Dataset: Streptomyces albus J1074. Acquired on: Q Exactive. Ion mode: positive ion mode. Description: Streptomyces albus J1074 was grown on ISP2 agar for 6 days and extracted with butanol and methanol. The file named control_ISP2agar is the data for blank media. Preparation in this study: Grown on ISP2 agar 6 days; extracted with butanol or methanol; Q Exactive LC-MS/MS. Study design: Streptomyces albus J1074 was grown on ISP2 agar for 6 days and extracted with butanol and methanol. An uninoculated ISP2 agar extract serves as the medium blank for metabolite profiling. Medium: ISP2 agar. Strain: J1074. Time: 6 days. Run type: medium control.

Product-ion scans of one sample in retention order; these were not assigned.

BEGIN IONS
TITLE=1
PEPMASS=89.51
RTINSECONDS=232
87.005 100
87.506 3
END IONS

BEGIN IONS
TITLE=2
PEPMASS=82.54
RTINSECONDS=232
80.035 100
82.538 24
END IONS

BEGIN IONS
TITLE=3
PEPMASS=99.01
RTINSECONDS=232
80.946 3
81.070 23
87.005 100
88.005 23
90.948 12
96.010 6
97.010 8
END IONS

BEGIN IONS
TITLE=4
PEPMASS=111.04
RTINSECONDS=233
83.050 1
87.005 13
88.005 100
93.070 5
97.010 43
END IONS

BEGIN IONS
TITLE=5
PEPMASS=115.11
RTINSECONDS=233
82.995 8
90.948 31
91.949 24
92.000 54
97.065 100
110.864 5
110.949 5
112.991 12
END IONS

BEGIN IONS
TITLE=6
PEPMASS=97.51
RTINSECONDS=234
86.007 100
88.953 10
90.948 6
95.012 4
END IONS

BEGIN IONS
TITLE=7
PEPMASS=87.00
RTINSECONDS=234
80.957 80
85.007 100
END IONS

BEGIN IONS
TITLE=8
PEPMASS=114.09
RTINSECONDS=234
81.997 1
90.948 100
91.001 4
96.081 4
108.959 6
114.092 96
END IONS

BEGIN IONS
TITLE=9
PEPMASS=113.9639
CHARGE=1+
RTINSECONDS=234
81.996 3
82.014 1
90.948 100
91.002 7
91.058 1
96.081 5
97.065 1
100.944 1
108.959 6
113.964 72
END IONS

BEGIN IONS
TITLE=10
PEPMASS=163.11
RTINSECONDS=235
80.946 18
84.960 2
98.956 5
116.966 19
139.982 100
145.064 1
163.113 2
END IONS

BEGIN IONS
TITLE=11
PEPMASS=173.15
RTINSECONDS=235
81.070 3
84.960 4
90.904 42
95.086 4
98.939 2
101.083 2
115.007 9
117.091 5
122.019 5
128.951 4
131.001 4
131.930 100
132.004 4
133.018 18
138.889 2
145.088 3
149.940 87
149.960 3
150.014 24
END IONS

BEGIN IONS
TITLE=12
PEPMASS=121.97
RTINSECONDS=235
80.946 97
88.024 9
97.008 1
98.956 25
103.956 1
116.966 100
121.966 8
END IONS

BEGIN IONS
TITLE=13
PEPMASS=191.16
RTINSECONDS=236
80.946 7
98.956 2
105.963 4
116.966 22
139.982 46
144.961 3
149.954 2
149.966 3
154.969 11
156.180 2
159.044 2
167.977 100
172.955 7
END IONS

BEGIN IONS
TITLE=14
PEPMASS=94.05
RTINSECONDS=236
80.035 24
80.946 5
82.014 100
82.995 3
83.015 3
END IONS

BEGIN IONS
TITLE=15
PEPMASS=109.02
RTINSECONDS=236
81.034 3
81.070 26
86.007 100
88.953 3
90.031 2
91.055 2
95.012 4
END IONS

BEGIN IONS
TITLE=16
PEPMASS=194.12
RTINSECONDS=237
82.934 5
84.960 1
113.964 2
118.954 2
135.044 38
141.970 24
142.979 2
147.957 2
152.963 2
156.957 4
170.914 1
170.973 35
188.924 1
194.117 100
END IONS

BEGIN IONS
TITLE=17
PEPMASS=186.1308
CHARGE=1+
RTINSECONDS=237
83.086 2
89.042 4
93.037 21
95.016 10
107.053 10
121.068 6
127.094 13
135.083 2
145.104 30
162.907 1
163.115 100
181.125 4
END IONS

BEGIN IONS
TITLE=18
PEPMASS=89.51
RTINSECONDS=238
87.005 100
87.506 2
END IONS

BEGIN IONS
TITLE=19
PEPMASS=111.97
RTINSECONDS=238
83.086 5
88.005 5
88.953 35
89.002 100
98.008 53
102.022 3
107.001 4
107.013 3
111.969 20
END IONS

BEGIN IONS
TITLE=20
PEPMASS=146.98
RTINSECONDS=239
82.938 2
84.960 4
105.954 15
119.085 2
123.964 100
124.015 11
146.980 4
END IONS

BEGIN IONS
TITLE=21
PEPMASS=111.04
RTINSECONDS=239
81.070 2
83.050 2
84.946 1
87.005 16
88.005 100
91.117 1
93.070 2
97.010 33
98.962 2
108.911 1
END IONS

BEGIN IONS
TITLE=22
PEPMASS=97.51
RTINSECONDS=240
86.007 100
88.953 3
90.948 12
95.012 3
END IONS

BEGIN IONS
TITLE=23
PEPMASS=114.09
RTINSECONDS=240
90.948 100
91.002 5
91.058 1
96.081 3
108.959 6
114.092 91
END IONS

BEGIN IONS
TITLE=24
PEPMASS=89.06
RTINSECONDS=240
86.007 4
87.005 100
END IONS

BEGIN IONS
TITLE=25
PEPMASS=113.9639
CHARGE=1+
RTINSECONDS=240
81.996 4
82.014 1
90.948 100
91.001 6
91.058 1
96.081 3
108.959 4
113.964 71
END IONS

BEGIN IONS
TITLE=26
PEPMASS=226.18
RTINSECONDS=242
81.070 28
83.086 24
86.060 5
93.070 11
95.086 26
97.065 7
97.102 19
100.076 6
107.086 21
109.101 6
110.097 5
111.081 9
114.092 6
121.101 20
124.112 9
125.096 5
128.107 5
131.086 6
135.117 6
138.128 7
163.148 53
173.132 14
180.175 100
181.158 16
190.158 6
198.185 13
208.170 8
226.180 85
END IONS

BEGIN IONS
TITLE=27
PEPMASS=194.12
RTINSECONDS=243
82.934 4
107.049 2
107.960 1
113.963 1
135.044 33
136.112 1
141.970 25
142.978 4
147.957 2
152.963 1
156.957 2
170.973 36
188.924 1
194.118 100
END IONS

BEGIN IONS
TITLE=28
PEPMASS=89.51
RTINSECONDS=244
87.005 100
87.506 2
END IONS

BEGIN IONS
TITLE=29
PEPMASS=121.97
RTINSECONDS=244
80.946 99
84.960 1
88.024 5
94.065 1
94.073 2
98.956 22
103.956 1
105.034 2
116.966 100
121.966 11
END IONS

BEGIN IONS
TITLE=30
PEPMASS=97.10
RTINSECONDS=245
84.041 3
85.007 6
86.007 100
88.953 6
94.917 3
97.102 15
END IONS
